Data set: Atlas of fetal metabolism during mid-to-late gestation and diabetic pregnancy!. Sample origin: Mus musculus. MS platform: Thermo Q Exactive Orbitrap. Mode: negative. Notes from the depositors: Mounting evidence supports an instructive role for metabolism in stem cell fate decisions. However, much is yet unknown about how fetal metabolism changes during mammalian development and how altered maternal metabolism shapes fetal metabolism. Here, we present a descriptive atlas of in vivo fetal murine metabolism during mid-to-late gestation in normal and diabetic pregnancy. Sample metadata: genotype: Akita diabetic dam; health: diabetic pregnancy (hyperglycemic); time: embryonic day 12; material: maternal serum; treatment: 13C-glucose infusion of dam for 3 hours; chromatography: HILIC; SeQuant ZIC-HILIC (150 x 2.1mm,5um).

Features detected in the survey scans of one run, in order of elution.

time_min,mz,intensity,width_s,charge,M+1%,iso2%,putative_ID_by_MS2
1.44,885.5456,4.4e6,14,1,59,19,
1.44,653.2979,4.3e6,23,1,36,9,
1.44,971.5683,2.8e6,14,1,73,26,
1.44,367.3563,9.8e5,25,-,-,-,
1.44,465.3018,9.8e5,17,-,-,-,
1.44,485.1345,9.3e5,20,-,-,-,
1.49,697.2879,6.3e6,20,1,38,9,
1.49,866.5513,2.9e6,19,1,55,21,
1.49,485.2513,2.8e6,14,-,-,-,
1.49,818.5516,2.6e6,28,1,45,17,
1.49,339.1982,2.5e6,25,1,22,-,
1.49,842.5510,2.0e6,19,1,53,-,
1.49,485.5557,2.0e6,17,-,-,-,
1.49,870.5823,1.8e6,28,1,62,18,
1.49,470.2546,1.7e6,28,1,39,-,
1.49,894.5822,1.5e6,17,1,48,-,
1.49,485.3483,1.1e6,25,-,-,-,
1.49,283.2077,8.1e5,25,-,-,-,
1.54,485.2798,5.7e8,22,1,32,5,
1.54,283.2628,1.5e8,25,1,19,2,
1.54,547.2800,1.4e8,25,1,33,7,
1.54,327.2312,9.2e6,19,1,24,20,
1.54,311.1672,8.3e6,22,1,18,6,
1.54,325.1826,7.3e6,22,1,18,-,
1.54,297.1513,2.7e6,19,1,15,-,
1.54,484.9952,2.5e6,14,3,44,-,
1.54,329.2469,1.4e6,19,-,-,-,
1.54,469.2470,1.3e6,22,-,-,-,
1.54,121.3207,1.3e6,22,-,-,-,
1.54,265.1467,1.1e6,14,-,-,-,
1.54,311.2940,1.1e6,25,-,-,-,
1.54,846.5826,9.9e5,33,1,58,-,
1.54,307.2630,8.9e5,19,-,-,-,
1.54,309.2784,8.5e5,25,-,-,-,
1.54,298.9412,8.1e5,14,-,-,-,
1.54,485.9978,8.0e5,14,-,-,-,
1.54,297.2785,7.9e5,22,-,-,-,
1.54,281.2977,7.7e5,22,-,-,-,
1.54,326.1456,6.9e5,23,-,-,-,
1.58,255.2316,4.2e8,22,1,17,1,
1.58,279.2316,1.3e8,22,1,19,2,
1.58,281.2473,9.3e7,22,1,20,-,
1.58,253.2160,2.0e7,19,1,19,11,
1.58,447.1321,1.3e7,19,1,20,-,
1.58,277.2160,1.2e7,22,1,21,-,
1.58,449.1479,9.4e6,19,1,18,4,
1.58,303.2315,5.7e6,19,1,19,-,
1.58,282.2788,5.2e6,33,1,23,-,
1.58,227.1617,4.2e6,19,-,-,-,
1.58,241.2158,3.5e6,16,1,15,-,
1.58,269.2475,2.9e6,22,1,21,-,
1.58,227.1086,2.6e6,16,1,14,-,
1.58,227.1909,2.3e6,19,-,-,-,
1.58,280.1378,2.0e6,30,-,-,-,
1.58,267.2316,1.7e6,19,-,-,-,
1.58,308.2943,1.7e6,33,1,30,-,
1.58,227.1766,1.6e6,14,-,-,-,
1.58,508.4703,1.5e6,14,1,42,-,
1.58,485.4087,1.5e6,19,-,-,-,
1.58,305.2467,1.5e6,19,-,-,-,
1.58,301.2155,1.4e6,19,-,-,-,
1.58,297.2419,1.4e6,22,1,25,-,
1.58,485.2115,1.3e6,25,-,-,-,
1.58,227.2152,1.2e6,14,-,-,-,
1.58,251.2001,1.0e6,16,-,-,-,
1.58,485.3584,8.6e5,17,-,-,-,
1.58,483.4394,8.6e5,11,-,-,-,
1.58,280.2885,7.3e5,24,-,-,-,
1.58,299.2579,7.1e5,14,-,-,-,
1.58,239.2002,6.9e5,16,-,-,-,
1.63,227.2002,4.9e8,19,1,15,1,
1.63,280.2632,3.9e8,27,1,19,2,
1.63,278.2476,9.7e7,27,1,19,2,
1.63,342.2631,4.7e6,27,1,20,-,
1.63,239.1639,3.2e6,16,1,14,-,
1.63,255.2754,3.2e6,22,1,17,-,
1.63,324.2526,2.7e6,27,1,23,-,
1.63,485.3091,2.5e6,25,-,-,-,
1.63,255.2426,2.1e6,25,-,-,-,
1.63,255.1843,1.8e6,25,1,22,-,
1.63,213.1843,1.8e6,16,-,-,-,
1.63,225.1845,1.6e6,19,-,-,-,
1.63,269.2110,1.3e6,19,-,-,-,
1.63,298.2370,1.1e6,22,-,-,-,
1.63,248.0788,1.1e6,19,-,-,-,
1.63,237.1483,9.9e5,14,-,-,-,
1.63,343.2473,9.8e5,16,-,-,-,
1.63,223.1687,9.7e5,14,-,-,-,
1.63,170.1295,9.6e5,16,-,-,-,
1.63,322.2375,8.7e5,22,-,-,-,
1.63,70.0658,8.7e5,30,-,-,-,
1.63,279.2816,8.6e5,22,-,-,-,
1.63,251.1276,8.1e5,19,-,-,-,
1.63,270.2064,7.8e5,16,-,-,-,
1.63,547.3239,7.7e5,30,-,-,-,
1.63,255.2579,6.9e5,25,-,-,-,
1.67,254.2477,2.1e7,30,1,21,2,
1.67,385.1766,7.4e6,22,1,20,-,
1.67,296.2579,6.8e6,24,1,21,-,
1.67,292.2268,6.5e6,27,1,19,-,
1.67,199.1687,4.7e6,16,1,12,-,
1.67,294.2421,3.7e6,22,1,20,-,
1.67,205.1582,3.4e6,22,1,12,-,
1.67,227.1652,3.4e6,16,-,-,-,
1.67,241.1795,3.0e6,19,-,-,-,
1.67,355.1661,2.9e6,19,1,18,-,
1.67,280.2119,2.8e6,30,1,31,-,
1.67,385.1637,2.5e6,22,1,20,-,
1.67,265.1068,2.4e6,22,1,21,18,
1.67,280.3178,2.3e6,22,1,26,-,
1.67,255.2794,2.1e6,19,-,-,-,
1.67,227.2894,1.9e6,24,-,-,-,
1.67,280.2759,1.9e6,27,-,-,-,
1.67,301.2004,1.6e6,14,1,19,-,
1.67,280.3863,1.5e6,33,1,23,-,
1.67,185.1530,1.5e6,16,-,-,-,
1.67,315.2161,1.4e6,22,-,-,-,
1.67,271.2266,1.3e6,19,-,-,-,
1.67,340.2474,1.3e6,27,-,-,-,
1.67,269.1383,1.2e6,19,-,-,-,
1.67,197.1530,1.1e6,16,-,-,-,
1.67,412.1871,1.0e6,19,-,-,-,
1.67,536.5021,7.1e5,19,-,-,-,
1.72,314.2685,9.0e6,22,1,22,-,
1.72,310.2373,5.3e6,22,1,20,-,
1.72,226.2161,2.9e6,22,-,-,-,
1.72,171.1373,2.6e6,14,-,-,-,
1.72,308.2217,2.6e6,19,-,-,-,
1.72,213.1480,2.6e6,16,1,16,-,
1.72,253.1433,2.3e6,16,1,18,-,
1.72,211.1323,2.1e6,19,-,-,-,
1.72,401.1584,1.5e6,22,1,23,-,
1.72,163.1216,1.5e6,14,-,-,-,
1.72,198.1846,1.4e6,19,-,-,-,
1.72,276.2321,1.2e6,27,-,-,-,
1.72,243.1952,1.1e6,14,-,-,-,
1.72,287.1847,1.1e6,14,-,-,-,
1.72,280.2934,9.2e5,25,-,-,-,
1.72,327.2519,9.2e5,16,-,-,-,
1.72,306.2058,7.0e5,19,-,-,-,
1.72,278.1976,6.8e5,25,-,-,-,
1.76,417.1534,9.4e6,19,1,25,-,
1.76,157.1216,8.8e6,14,1,9,-,
1.76,312.2529,8.6e6,19,1,18,-,
1.76,156.1138,2.9e6,14,2,20,-,
1.76,227.2934,2.0e6,19,-,-,-,
1.76,280.1418,1.9e6,16,-,-,-,
1.76,628.3223,1.9e6,27,1,38,-,
1.76,280.3906,1.9e6,19,-,-,-,
1.76,280.2079,1.8e6,19,-,-,-,
1.76,227.1114,1.6e6,16,-,-,-,
1.76,326.2319,1.5e6,22,-,-,-,
1.76,313.2367,1.5e6,19,-,-,-,
1.76,255.3426,1.4e6,19,-,-,-,
1.76,255.1261,1.3e6,16,-,-,-,
1.76,524.2748,7.2e5,22,1,38,-,
1.81,584.3538,8.1e6,27,1,35,8,
1.81,580.3225,7.8e6,25,1,31,-,
1.81,328.2476,5.9e6,19,1,20,-,
1.81,604.3224,3.8e6,25,1,32,7,
1.81,321.0420,2.8e6,16,1,13,-,
1.81,155.1059,2.7e6,14,-,-,-,
1.81,299.2211,2.1e6,14,1,18,-,
1.81,582.3388,2.0e6,25,1,26,-,
1.81,452.2758,1.1e6,25,1,25,-,
1.81,311.2212,8.3e5,22,-,-,-,
1.81,409.2336,7.9e5,22,1,24,-,
1.81,199.1326,7.2e5,22,-,-,-,
1.81,155.0696,7.1e5,16,-,-,-,
1.85,233.0752,1.5e7,14,2,20,-,
1.85,199.0054,1.4e7,14,1,8,5,
1.85,556.3225,1.4e7,22,1,30,6,
1.85,148.9508,5.5e6,16,-,-,-,
1.85,143.1059,4.2e6,14,-,-,-,
1.85,467.1577,3.8e6,14,1,23,-,
1.85,149.1060,3.0e6,16,-,-,-,
1.85,363.2161,1.4e6,16,1,16,-,
1.85,99.0434,8.3e5,16,-,-,-,
1.85,184.1327,6.8e5,14,-,-,-,
1.85,185.1166,6.5e5,19,-,-,-,
1.85,480.3073,6.4e5,27,-,-,-,
1.90,239.1751,9.5e6,14,1,16,-,
1.90,361.2003,6.7e6,14,1,24,-,
1.90,170.1169,3.2e6,16,1,11,-,
1.90,345.2052,2.7e6,16,1,22,-,
1.90,359.1845,1.1e6,16,-,-,-,
1.90,405.2629,9.3e5,14,-,-,-,
1.90,343.1894,8.8e5,16,-,-,-,
1.94,142.0981,6.1e6,11,-,-,-,
1.94,187.0054,4.3e6,14,1,7,5,
1.94,227.1753,3.3e6,11,1,15,-,
1.94,285.2056,3.1e6,14,-,-,-,
1.94,431.1325,1.9e6,16,1,24,-,
1.94,232.0674,1.5e6,14,-,-,-,
1.94,415.1378,1.2e6,14,1,23,-,
1.94,186.1483,1.0e6,11,-,-,-,
1.94,514.2817,1.0e6,11,-,-,-,
1.94,280.3099,9.7e5,8,-,-,-,
1.94,142.5998,8.9e5,14,-,-,-,
1.94,391.2832,8.6e5,14,-,-,-,
1.94,159.1008,7.6e5,11,-,-,-,
1.94,465.1419,7.1e5,16,-,-,-,
1.99,190.1432,2.6e7,11,1,8,-,
1.99,129.0903,7.8e6,11,1,6,-,
1.99,271.1903,4.1e6,8,-,-,-,
1.99,153.0175,3.1e6,11,-,-,-,
1.99,172.0962,2.6e6,11,-,-,-,
1.99,226.1434,1.9e6,11,-,-,-,
1.99,377.2677,1.6e6,14,-,-,-,
1.99,172.1326,1.4e6,8,-,-,-,
1.99,213.1593,1.2e6,11,-,-,-,
1.99,300.1802,9.7e5,8,-,-,-,
1.99,171.1010,9.2e5,16,-,-,-,
1.99,141.0903,8.9e5,16,-,-,-,
1.99,283.1903,8.1e5,11,-,-,-,
1.99,127.0747,6.7e5,11,-,-,-,
2.04,199.1436,5.0e7,11,-,-,-,
2.04,135.0434,2.4e7,20,1,8,-,
2.04,115.0748,1.0e7,11,1,6,-,
2.04,129.0540,8.9e6,11,-,-,-,
2.04,407.2782,4.7e6,8,-,-,-,
2.04,254.1150,3.1e6,11,-,-,-,
2.04,685.4317,2.4e6,8,1,41,-,
2.04,257.1745,2.0e6,11,-,-,-,
2.04,206.0806,1.5e6,8,-,-,-,
2.04,299.1121,1.2e6,14,-,-,-,
2.04,204.0650,1.2e6,8,-,-,-,
2.04,158.1169,9.8e5,8,-,-,-,
2.04,393.2629,8.4e5,8,-,-,-,
2.04,200.1276,8.1e5,25,-,-,-,
2.04,242.1384,7.0e5,8,-,-,-,
2.08,112.9839,5.1e6,17,-,-,-,
2.13,101.0591,2.2e6,9,1,8,-,
2.13,131.0696,8.7e5,41,1,7,-,
2.13,103.0384,7.6e5,23,-,-,-,
2.13,171.0105,6.9e5,23,-,-,-,
2.18,172.9897,4.0e7,17,1,7,4,
2.23,148.9992,9.1e6,12,1,4,1,
2.23,101.0591,2.6e6,39,1,6,-,
2.23,179.0098,1.3e6,21,1,5,-,
2.23,665.2983,1.2e6,23,1,40,8,
2.23,115.0383,6.6e5,33,-,-,-,
2.27,178.0493,1.5e6,48,1,12,-,
2.32,186.1119,2.4e6,57,1,9,-,
2.52,188.9847,4.0e6,18,1,6,4,
2.52,133.0853,6.4e5,27,1,7,-,
2.58,117.0540,1.7e6,49,1,6,-,
2.82,87.0435,1.7e6,40,1,4,-,
2.87,124.9897,5.2e6,25,1,2,4,
3.03,103.0383,2.7e6,9,-,-,-,
3.18,217.0023,2.0e6,45,1,5,31,
3.24,204.0651,3.1e6,36,1,11,-,
3.29,111.0183,7.1e5,42,-,-,-,
3.34,261.0426,1.5e6,46,1,11,4,
3.51,212.0008,1.2e7,23,1,8,4,
3.51,87.0071,8.5e5,33,1,10,-,
3.62,73.0279,6.5e5,33,1,4,-,
3.79,145.0489,8.0e5,39,1,13,9,
3.89,103.0383,3.7e7,19,1,0,1,
3.94,166.0163,4.4e6,35,1,4,5,
3.94,89.0227,1.7e6,13,-,-,-,
4.00,103.0383,3.9e7,41,1,0,1,
4.00,181.0490,1.8e6,35,1,10,-,
4.05,92.0328,4.8e6,9,-,-,-,
4.05,90.0261,2.1e6,9,-,-,-,
4.05,104.0417,1.9e6,38,1,13,-,
4.05,183.0411,7.5e5,45,1,6,-,
4.10,164.0700,6.7e6,25,1,9,1,
4.16,201.0560,8.7e5,29,1,16,9,
4.16,89.0002,6.6e5,16,-,-,-,
4.21,89.0127,6.6e5,23,-,-,-,
4.26,89.0227,7.8e7,32,1,0,7,
4.26,92.0328,2.0e7,19,-,-,-,
4.26,90.0261,8.8e6,26,1,0,3,
4.26,135.0645,1.9e6,32,1,5,-,
4.26,187.0403,1.8e6,22,1,19,13,
4.26,190.0503,7.9e5,26,1,12,6,
4.31,89.0447,7.3e5,23,1,7,105,
4.37,89.0136,1.1e6,26,1,13,11,
4.48,89.0314,9.2e5,32,-,-,-,
4.53,90.0262,5.2e6,13,-,-,-,
4.53,166.0526,2.8e6,64,-,-,-,
4.53,94.9789,2.2e6,204,-,-,-,
4.53,103.0132,1.1e6,10,-,-,-,
4.53,237.1230,8.0e5,84,-,-,-,
4.59,130.0856,1.8e7,29,1,6,-,
4.59,116.0336,9.0e5,29,1,5,-,
4.59,152.0005,7.7e5,19,-,-,-,
4.64,128.0336,2.1e6,32,1,9,4,
4.64,119.0333,7.8e5,38,1,4,-,
4.69,103.0132,1.9e6,22,1,5,-,
4.85,146.9643,1.8e6,19,-,-,-,
4.90,155.0081,8.8e5,28,-,-,-,
4.90,178.0705,6.4e5,28,1,7,-,
4.95,148.0421,3.5e6,19,1,5,4,
4.95,187.0708,1.1e6,25,1,16,9,
5.06,146.0442,1.4e6,19,1,6,2,
5.16,203.0811,6.0e6,25,1,11,-,
5.16,221.0652,1.2e6,28,-,-,-,
5.16,373.0011,7.0e5,12,1,12,-,
5.21,124.9897,3.5e6,25,1,2,5,
5.31,325.0347,1.6e6,21,1,9,5,
5.42,199.0360,7.7e7,30,1,5,1,
5.42,399.0806,3.4e7,24,1,11,3,
5.42,407.0663,9.4e5,24,1,11,4,
5.47,621.1070,8.2e5,27,1,16,4,
5.47,421.0626,7.3e5,37,1,14,3,
5.47,199.0668,6.9e5,30,1,5,-,
5.51,391.0630,3.3e6,21,1,14,4,
5.61,191.0182,7.9e6,31,1,8,2,
5.66,116.0701,8.9e6,25,1,5,-,
5.66,129.0176,3.1e6,31,1,7,2,
5.72,243.0610,1.1e6,28,1,10,3,Pseudouridine; C9H12N2O6 [M-H]-
5.72,443.1051,8.3e5,19,1,15,4,
5.77,166.0527,2.3e6,37,-,-,-,
5.77,373.0011,1.0e6,19,1,11,6,
5.98,114.0544,2.8e6,26,1,6,1,
6.08,180.0651,3.4e6,22,1,10,-,
6.08,131.0445,6.9e5,26,1,5,-,
6.08,88.0388,6.6e5,26,1,3,-,
6.30,94.9790,2.2e6,243,-,-,-,
6.36,173.0916,1.7e6,19,1,7,-,
6.52,335.0480,2.5e6,16,1,10,-,
6.52,102.0544,6.8e5,20,1,4,-,
6.63,96.9681,4.9e6,10,-,-,-,
6.63,197.8065,1.6e6,13,-,-,-,
6.63,195.8094,1.3e6,10,-,-,-,
6.63,80.9152,1.1e6,10,-,-,-,
6.63,78.9173,9.4e5,10,-,-,-,
6.63,199.8035,8.1e5,10,-,-,-,
6.68,167.0194,1.3e7,23,1,5,1,
6.68,135.0282,5.3e6,39,-,-,-,
6.68,246.9460,2.0e6,16,1,5,95,
6.68,214.7817,8.4e5,16,-,-,-,
6.68,254.8808,7.6e5,16,-,-,-,
6.68,216.7792,7.5e5,16,-,-,-,
6.68,252.8828,7.5e5,16,-,-,-,
6.74,260.9966,9.8e5,19,1,11,103,
6.79,170.8316,2.4e6,22,1,5,56,
6.79,208.9332,2.0e6,12,-,-,-,
6.79,168.8346,1.5e6,22,-,-,-,
6.79,223.0669,1.0e6,15,-,-,-,
6.79,210.9302,7.3e5,16,-,-,-,
6.79,360.0283,6.4e5,15,1,24,82,
6.84,157.0351,1.7e7,9,1,4,-,
6.84,217.0466,6.3e6,15,1,11,4,
6.84,280.1025,6.2e6,19,1,23,14,
6.84,193.0118,3.7e6,21,1,4,33,
6.84,286.1226,2.5e6,19,1,4,-,
6.84,250.0920,1.7e6,19,-,-,-,
6.84,238.9595,1.4e6,19,-,-,-,
6.84,236.9615,1.3e6,19,-,-,-,
6.84,246.0559,1.2e6,31,1,9,40,
6.84,247.0923,1.0e6,15,1,10,-,
6.84,283.1125,7.5e5,19,1,24,-,
6.84,256.1122,7.2e5,19,1,12,7,
6.84,286.0687,6.5e5,15,1,32,41,
6.89,96.9681,2.6e7,21,1,1,38,
6.89,80.9152,2.6e6,25,-,-,-,
6.89,78.9173,2.4e6,25,-,-,-,
6.89,308.0973,8.2e5,18,1,15,-,
6.94,118.0493,7.2e6,21,1,3,-,
6.94,203.0658,1.1e6,18,-,-,-,
6.99,258.9810,7.9e6,21,1,21,101,
6.99,266.9992,3.4e6,18,-,-,-,
6.99,265.0011,3.4e6,18,-,-,-,
6.99,262.9856,1.0e6,21,-,-,-,
6.99,261.9910,8.9e5,21,-,-,-,
6.99,263.9890,8.1e5,21,1,21,-,
7.05,195.0495,4.4e7,21,1,19,13,
7.05,201.0696,6.3e6,21,-,-,-,
7.05,198.0595,5.0e6,21,1,24,19,
7.05,383.0980,1.7e6,15,1,35,-,
7.05,389.1183,1.0e6,15,1,21,14,
7.05,215.0229,9.0e5,33,-,-,-,
7.09,215.0314,1.4e8,39,1,21,33,
7.09,221.0515,6.4e7,39,1,0,34,
7.09,218.0413,1.7e7,39,1,22,32,
7.09,89.0228,6.9e6,12,-,-,-,
7.09,219.0352,6.0e6,39,-,-,-,
7.09,220.0479,5.9e6,39,-,-,-,
7.09,381.0703,3.0e6,18,1,12,-,
7.09,222.0451,2.0e6,39,-,-,-,
7.09,165.0388,1.8e6,24,1,8,-,
7.15,190.0308,2.4e6,21,-,-,-,
7.15,215.0400,7.5e5,36,-,-,-,
7.19,154.0605,6.8e6,27,1,6,-,
7.19,71.0122,5.4e6,12,-,-,-,
7.19,221.0424,1.5e6,39,-,-,-,
7.19,215.0206,1.1e6,39,-,-,-,
7.19,215.1136,7.9e5,36,1,21,28,
7.25,214.9962,1.3e6,33,1,20,34,
7.25,130.0493,7.0e5,21,-,-,-,
7.25,215.0618,6.6e5,21,-,-,-,
7.29,105.0361,3.9e6,18,-,-,-,
7.29,103.0294,6.8e5,15,-,-,-,
7.34,88.0388,4.4e6,21,1,3,-,
7.34,310.1240,4.2e6,21,1,27,16,
7.34,130.0604,4.1e6,21,1,4,-,
7.34,115.0294,1.8e6,21,-,-,-,
